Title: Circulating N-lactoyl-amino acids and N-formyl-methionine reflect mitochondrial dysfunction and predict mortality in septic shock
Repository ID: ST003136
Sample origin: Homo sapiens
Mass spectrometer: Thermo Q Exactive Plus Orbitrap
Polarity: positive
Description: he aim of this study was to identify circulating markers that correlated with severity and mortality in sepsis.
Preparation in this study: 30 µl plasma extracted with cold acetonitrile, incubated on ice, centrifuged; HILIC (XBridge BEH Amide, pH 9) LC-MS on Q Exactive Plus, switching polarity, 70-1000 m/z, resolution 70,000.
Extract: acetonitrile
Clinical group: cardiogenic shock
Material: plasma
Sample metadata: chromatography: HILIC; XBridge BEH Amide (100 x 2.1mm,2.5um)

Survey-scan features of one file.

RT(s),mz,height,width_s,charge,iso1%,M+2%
698,287.092,9.8e3,25,-,-,-
698,151.112,8.4e3,21,-,-,-
699,222.005,1.3e4,98,-,-,-
699,169.097,1.3e4,22,-,-,-
699,120.048,1.2e4,8,-,-,-
699,350.111,8.7e3,8,-,-,-
700,124.937,1.9e4,152,-,-,-
700,246.922,1.5e4,180,-,-,-
700,125.107,1.3e4,26,-,-,-
700,169.086,1.3e4,46,-,-,-
700,129.075,1.2e4,41,-,-,-
700,113.964,1.1e4,13,-,-,-
700,137.082,1.1e4,25,-,-,-
702,104.107,1.6e4,48,-,-,-
702,118.082,8.3e3,19,-,-,-
703,89.107,1.0e4,52,-,-,-
703,100.059,1.0e4,19,-,-,-
704,156.065,1.2e4,81,-,-,-
704,192.088,1.2e4,30,-,-,-
704,130.097,1.0e4,34,-,-,-
704,159.970,1.0e4,11,-,-,-
704,96.081,9.6e3,24,-,-,-
704,171.113,9.1e3,13,-,-,-
704,91.095,8.3e3,12,-,-,-
706,133.079,1.1e4,15,-,-,-
706,132.077,1.1e4,7,-,-,-
706,196.091,9.5e3,30,-,-,-
706,324.899,9.3e3,26,-,-,-
706,119.060,9.3e3,5,-,-,-
707,284.889,1.1e4,26,-,-,-
707,344.113,1.1e4,12,-,-,-
708,240.990,1.8e4,237,-,-,-
708,134.073,1.7e4,226,-,-,-
708,184.889,1.1e4,9,-,-,-
708,95.024,9.5e3,20,-,-,-
710,125.043,1.1e4,63,-,-,-
710,300.928,1.1e4,22,-,-,-
710,185.117,1.1e4,73,-,-,-
710,160.133,1.1e4,28,-,-,-
710,403.150,9.5e3,11,-,-,-
710,312.155,8.5e3,12,-,-,-
710,85.051,8.3e3,8,-,-,-
712,228.090,1.2e4,96,-,-,-
712,134.081,9.2e3,13,-,-,-
715,98.096,9.6e3,15,-,-,-
716,127.061,1.0e4,36,-,-,-
717,454.161,1.2e4,36,-,-,-
717,142.050,1.1e4,33,-,-,-
717,230.990,8.7e3,21,-,-,-
717,99.080,8.3e3,15,-,-,-
720,402.098,1.1e4,24,-,-,-
720,129.075,1.0e4,9,-,-,-
720,197.153,9.0e3,9,-,-,-
721,129.091,1.1e4,36,-,-,-
721,165.021,9.3e3,12,-,-,-
721,312.147,8.8e3,7,-,-,-
723,107.086,1.1e4,53,-,-,-
723,360.858,1.0e4,11,-,-,-
724,294.154,1.1e4,24,-,-,-
724,418.861,1.1e4,11,-,-,-
724,150.091,9.1e3,28,-,-,-
725,175.090,1.4e4,342,-,-,-
727,92.071,1.9e4,185,-,-,-
727,136.112,9.2e3,13,-,-,-
727,132.077,8.2e3,9,-,-,-
728,325.143,1.4e4,406,-,-,-
728,149.117,9.7e3,19,-,-,-
729,98.024,1.4e4,74,-,-,-
729,176.092,8.8e3,13,-,-,-
731,83.049,1.0e4,33,-,-,-
731,137.081,9.7e3,19,-,-,-
732,108.057,1.3e4,69,-,-,-
732,160.133,1.1e4,12,-,-,-
732,140.045,1.1e4,30,-,-,-
732,186.112,1.0e4,9,-,-,-
732,98.096,8.2e3,15,-,-,-
733,136.050,1.2e4,8,-,-,-
733,223.096,9.6e3,29,-,-,-
735,198.989,1.1e4,12,-,-,-
735,141.055,9.8e3,32,-,-,-
735,318.059,9.7e3,17,-,-,-
736,275.035,8.9e3,11,-,-,-
741,174.087,1.4e4,124,-,-,-
741,279.093,1.1e4,17,-,-,-
741,137.082,8.9e3,15,-,-,-
743,402.876,1.1e4,13,-,-,-
743,200.092,1.1e4,8,-,-,-
743,125.107,1.0e4,21,-,-,-
743,235.169,1.0e4,9,-,-,-
743,120.048,1.0e4,9,-,-,-
743,382.876,9.4e3,12,-,-,-
744,112.112,1.2e4,25,-,-,-
744,151.087,1.1e4,25,-,-,-
744,312.155,1.1e4,29,-,-,-
744,171.113,1.0e4,30,-,-,-
745,147.055,1.4e4,527,-,-,-
745,100.059,1.1e4,11,-,-,-
745,123.117,9.9e3,28,-,-,-
747,85.051,1.1e4,20,-,-,-
747,127.039,1.0e4,20,-,-,-
747,312.147,1.0e4,16,-,-,-
747,151.112,1.0e4,16,-,-,-
747,127.061,9.8e3,12,-,-,-
747,134.045,9.2e3,8,-,-,-
748,89.060,1.1e4,49,-,-,-
749,150.091,1.2e4,22,-,-,-
749,123.964,1.2e4,9,-,-,-
751,230.990,1.3e4,37,-,-,-
751,247.061,1.1e4,33,-,-,-
751,280.121,1.0e4,32,-,-,-
753,134.073,1.8e4,18,-,-,-
753,76.059,1.3e4,115,-,-,-
753,241.031,1.2e4,29,-,-,-
755,237.977,2.0e4,130,-,-,-
755,102.128,1.4e4,248,-,-,-
755,211.940,1.3e4,18,-,-,-
755,130.123,1.2e4,17,-,-,-
755,308.116,1.1e4,13,-,-,-
756,198.989,1.2e4,28,-,-,-
756,138.091,1.0e4,11,-,-,-
756,107.060,1.0e4,33,-,-,-
756,282.048,9.6e3,8,-,-,-
757,309.986,9.9e3,12,-,-,-
758,348.020,1.3e4,49,-,-,-
758,104.045,1.2e4,18,-,-,-
760,144.085,1.5e4,85,-,-,-
760,161.081,1.0e4,5,-,-,-
760,368.002,9.9e3,15,-,-,-
761,97.028,8.7e3,21,-,-,-
765,332.876,1.3e4,8,-,-,-
765,125.043,1.2e4,37,-,-,-
765,101.079,1.1e4,91,-,-,-
765,204.098,1.1e4,16,-,-,-
765,219.068,1.0e4,12,-,-,-
766,136.051,1.0e4,18,-,-,-
766,244.932,8.8e3,11,-,-,-
769,151.096,1.2e4,22,-,-,-
769,346.072,1.0e4,11,-,-,-
772,314.983,1.4e4,16,-,-,-
772,160.133,1.1e4,16,-,-,-
773,134.073,1.8e4,28,-,-,-
773,86.024,1.6e4,120,-,-,-
773,188.128,1.3e4,16,-,-,-
774,290.105,1.0e4,14,-,-,-
776,146.060,1.3e4,108,-,-,-
777,294.154,1.1e4,14,-,-,-
780,87.063,1.4e4,126,-,-,-
781,279.012,1.2e4,37,-,-,-
782,454.161,1.1e4,29,-,-,-
784,89.060,1.4e4,46,-,-,-
784,276.929,9.9e3,11,-,-,-
787,147.055,1.1e4,9,-,-,-
789,181.072,1.6e4,142,-,-,-
789,177.054,1.5e4,364,-,-,-
789,462.146,1.4e4,75,-,-,-
789,98.043,1.1e4,28,-,-,-
789,148.039,1.0e4,8,-,-,-
790,160.116,1.7e4,116,-,-,-
790,173.128,1.0e4,9,-,-,-
791,167.081,1.5e4,362,-,-,-
791,211.094,1.3e4,33,-,-,-
791,113.096,1.2e4,24,-,-,-
793,134.081,1.6e4,67,-,-,-
793,135.055,1.5e4,98,-,-,-
793,140.045,1.4e4,39,-,-,-
794,170.096,1.7e4,424,-,-,-
794,125.043,1.2e4,11,-,-,-
794,502.201,1.1e4,5,-,-,-
794,149.071,1.1e4,14,-,-,-
795,136.112,1.5e4,55,-,-,-
795,101.079,1.3e4,14,-,-,-
797,75.063,1.2e4,12,-,-,-
799,185.117,1.6e4,58,-,-,-
799,219.174,1.6e4,99,-,-,-
799,277.062,1.5e4,78,-,-,-
799,185.154,1.4e4,50,-,-,-
801,332.876,1.6e4,37,-,-,-
801,107.060,1.4e4,30,-,-,-
801,334.912,1.4e4,8,-,-,-
801,211.940,1.4e4,46,-,-,-
801,188.128,1.3e4,14,-,-,-
801,112.087,1.1e4,21,-,-,-
802,198.989,1.3e4,29,-,-,-
806,231.116,1.6e4,47,-,-,-
806,192.088,1.3e4,25,-,-,-
806,280.121,1.3e4,10,-,-,-
807,179.064,1.7e4,44,-,-,-
808,359.025,1.5e4,16,-,-,-
808,291.906,1.5e4,72,-,-,-
808,172.988,1.2e4,12,-,-,-
810,105.074,2.0e4,186,-,-,-
810,85.065,1.8e4,92,-,-,-
810,127.112,1.8e4,127,-,-,-
810,230.935,1.7e4,64,-,-,-
810,121.072,1.6e4,67,-,-,-
810,103.058,1.5e4,91,-,-,-
810,145.086,1.4e4,12,-,-,-
810,112.059,1.4e4,31,-,-,-
810,78.984,1.3e4,21,-,-,-
810,454.161,1.3e4,16,-,-,-
810,403.150,1.3e4,28,-,-,-
810,165.055,1.2e4,24,-,-,-
810,101.079,1.1e4,7,-,-,-
811,167.081,1.7e4,106,-,-,-
811,214.987,1.4e4,29,-,-,-
811,101.017,1.1e4,13,-,-,-
812,216.085,2.0e4,87,-,-,-
812,92.071,1.8e4,48,-,-,-
812,134.073,1.8e4,24,-,-,-
812,104.045,1.6e4,81,-,-,-
812,151.096,1.2e4,8,-,-,-
816,271.907,1.9e4,96,-,-,-
816,113.096,1.4e4,47,-,-,-
816,151.087,1.1e4,8,-,-,-
818,105.034,2.1e4,113,-,-,-
818,170.117,1.6e4,58,-,-,-
818,144.085,1.5e4,14,-,-,-
818,129.075,1.5e4,93,-,-,-
818,106.086,1.4e4,30,-,-,-
818,381.168,1.4e4,14,-,-,-
818,331.002,1.4e4,20,-,-,-
818,151.112,1.2e4,12,-,-,-
819,98.024,1.6e4,29,-,-,-
819,173.001,1.3e4,14,-,-,-
819,134.045,1.2e4,16,-,-,-
822,222.112,1.4e4,12,-,-,-
823,168.096,1.8e4,291,-,-,-
823,142.050,1.5e4,108,-,-,-
823,141.102,1.5e4,436,-,-,-
823,282.047,1.3e4,18,-,-,-
823,454.161,1.3e4,12,-,-,-
824,262.077,2.0e4,84,-,-,-
824,148.060,2.0e4,94,-,-,-
824,169.086,1.9e4,106,-,-,-
824,104.034,1.8e4,89,-,-,-
824,232.070,1.7e4,27,-,-,-
824,98.512,1.6e4,51,-,-,-
825,245.915,1.6e4,51,-,-,-
825,102.128,1.4e4,37,-,-,-
827,160.097,1.8e4,79,-,-,-
827,185.117,1.6e4,55,-,-,-
827,143.013,1.5e4,33,-,-,-
827,325.143,1.3e4,41,-,-,-
827,161.063,1.3e4,13,-,-,-
827,150.969,1.3e4,37,-,-,-
827,140.045,1.2e4,10,-,-,-
828,175.001,2.0e4,60,-,-,-
828,83.049,1.9e4,94,-,-,-
828,98.043,1.5e4,34,-,-,-
828,198.989,1.2e4,16,-,-,-
829,329.935,1.6e4,20,-,-,-
829,137.060,1.5e4,90,-,-,-
829,158.117,1.5e4,18,-,-,-
829,158.096,1.3e4,31,-,-,-
829,75.063,1.2e4,16,-,-,-
831,119.045,1.9e4,79,-,-,-
831,162.024,1.7e4,52,-,-,-
831,211.940,1.5e4,16,-,-,-
831,149.940,1.3e4,17,-,-,-
831,117.054,1.3e4,35,-,-,-
832,87.044,1.9e4,127,-,-,-
832,120.089,1.9e4,117,-,-,-
832,134.081,1.7e4,50,-,-,-
832,158.996,1.6e4,56,-,-,-
832,151.096,1.2e4,17,-,-,-
835,294.928,2.1e4,113,-,-,-
835,121.031,1.9e4,65,-,-,-
835,90.073,1.8e4,31,-,-,-
837,87.063,1.6e4,22,-,-,-
837,89.060,1.5e4,54,-,-,-
837,156.962,1.5e4,16,-,-,-
839,165.066,2.0e4,116,-,-,-
839,368.883,2.0e4,52,-,-,-
839,256.954,1.7e4,14,-,-,-
839,292.903,1.2e4,14,-,-,-
839,136.112,1.2e4,13,-,-,-
840,139.112,2.0e4,106,-,-,-
840,145.134,1.8e4,192,-,-,-
840,157.122,1.7e4,93,-,-,-
840,109.065,1.7e4,122,-,-,-
840,276.929,1.4e4,14,-,-,-
840,331.002,1.3e4,8,-,-,-
840,183.076,1.2e4,13,-,-,-
841,107.049,1.9e4,131,-,-,-
841,93.070,1.6e4,146,-,-,-
841,125.043,1.3e4,18,-,-,-
842,365.105,2.0e4,138,-,-,-
842,177.007,1.9e4,71,-,-,-
842,101.107,1.9e4,134,-,-,-
842,235.169,1.6e4,43,-,-,-
842,403.150,1.6e4,34,-,-,-
842,329.015,1.4e4,20,-,-,-
842,198.989,1.4e4,10,-,-,-
842,140.045,1.3e4,14,-,-,-
844,147.931,2.0e4,22,-,-,-
844,282.047,2.0e4,60,-,-,-
844,156.102,1.8e4,321,-,-,-
844,247.061,1.8e4,97,-,-,-
844,134.060,1.5e4,21,-,-,-
844,112.059,1.5e4,17,-,-,-
844,133.032,1.4e4,13,-,-,-
845,395.195,1.5e4,9,-,-,-
846,149.931,1.8e4,22,-,-,-
848,174.112,1.5e4,225,-,-,-
848,188.128,1.4e4,18,-,-,-
848,502.201,1.3e4,12,-,-,-
849,244.191,2.0e4,10,-,-,-
849,159.047,2.0e4,90,-,-,-
849,359.025,1.7e4,43,-,-,-
849,435.179,1.7e4,13,-,-,-
849,161.063,1.4e4,9,-,-,-
849,296.046,1.4e4,9,-,-,-
850,137.096,1.5e4,16,-,-,-
852,135.055,2.0e4,67,-,-,-
852,263.100,2.0e4,8,-,-,-
852,322.131,2.0e4,82,-,-,-
852,99.080,2.0e4,90,-,-,-
852,275.035,1.9e4,63,-,-,-
852,298.903,1.8e4,38,-,-,-
852,160.133,1.8e4,5,-,-,-
852,320.935,1.7e4,24,-,-,-
852,78.985,1.5e4,26,-,-,-
853,183.102,2.0e4,98,-,-,-
853,200.059,2.0e4,141,-,-,-
853,295.973,1.9e4,46,-,-,-
853,344.316,1.9e4,7,-,-,-
853,249.079,1.7e4,9,-,-,-
853,171.138,1.6e4,79,-,-,-
853,208.133,1.5e4,5,-,-,-
854,107.086,2.1e4,118,-,-,-
854,164.082,2.0e4,21,-,-,-
854,229.143,1.9e4,5,-,-,-
854,151.112,1.6e4,17,-,-,-
854,399.347,1.3e4,8,-,-,-
854,102.128,1.3e4,17,-,-,-
856,136.050,1.8e4,30,-,-,-
857,150.066,1.8e4,44,-,-,-
858,223.097,2.0e4,5,-,-,-
858,170.117,2.0e4,63,-,-,-
858,197.154,1.6e4,16,-,-,-
858,283.045,1.6e4,63,-,-,-
858,162.066,1.4e4,10,-,-,-
858,146.060,1.4e4,25,-,-,-
858,185.154,1.3e4,9,-,-,-
859,424.363,2.1e4,5,-,-,-
859,310.235,2.0e4,5,-,-,-
859,166.086,2.0e4,162,-,-,-
859,150.091,1.9e4,44,-,-,-
859,150.077,1.6e4,7,-,-,-
859,244.014,1.4e4,25,-,-,-
859,144.138,1.3e4,12,-,-,-
861,324.217,1.6e4,5,-,-,-
861,165.102,1.4e4,7,-,-,-
862,270.279,1.8e4,9,-,-,-
862,286.274,1.7e4,5,-,-,-
862,200.201,1.6e4,7,-,-,-
863,312.147,2.1e4,106,-,-,-
863,336.326,2.0e4,5,-,-,-
863,412.924,1.8e4,33,-,-,-
863,152.107,1.7e4,13,-,-,-
863,399.347,1.7e4,64,-,-,-
863,119.060,1.6e4,64,-,-,-
863,154.123,1.4e4,14,-,-,-
863,279.093,1.2e4,18,-,-,-
865,160.087,2.0e4,13,-,-,-
865,309.148,1.2e4,12,-,-,-
866,130.123,1.2e4,18,-,-,-
867,170.154,2.1e4,12,-,-,-
867,300.928,1.8e4,50,-,-,-
867,137.025,1.3e4,14,-,-,-
867,160.133,1.2e4,9,-,-,-
871,164.920,9.4e3,12,-,-,-
873,136.112,2.0e4,10,-,-,-
873,419.315,1.8e4,9,-,-,-
873,338.341,1.3e4,9,-,-,-
874,376.993,1.3e4,21,-,-,-
874,247.061,9.6e3,7,-,-,-
875,304.124,2.0e4,50,-,-,-
875,286.310,1.8e4,16,-,-,-
875,142.939,1.5e4,20,-,-,-
875,398.912,1.5e4,27,-,-,-
876,399.891,1.5e4,50,-,-,-
876,462.361,1.4e4,7,-,-,-
878,326.976,1.8e4,13,-,-,-
878,112.112,1.3e4,14,-,-,-
878,320.873,9.7e3,10,-,-,-
880,851.252,1.5e4,8,-,-,-
880,381.880,1.1e4,10,-,-,-
882,296.045,1.2e4,25,-,-,-
882,175.090,1.1e4,25,-,-,-
883,106.086,2.0e4,60,-,-,-
883,924.268,1.9e4,8,1,76,64
883,387.127,1.9e4,52,-,-,-
883,162.907,1.8e4,34,-,-,-
883,186.185,1.8e4,35,-,-,-
883,115.123,1.6e4,47,-,-,-
883,599.235,1.4e4,21,-,-,-
883,176.074,1.3e4,51,-,-,-
883,442.934,1.1e4,10,-,-,-
883,156.065,1.0e4,14,-,-,-
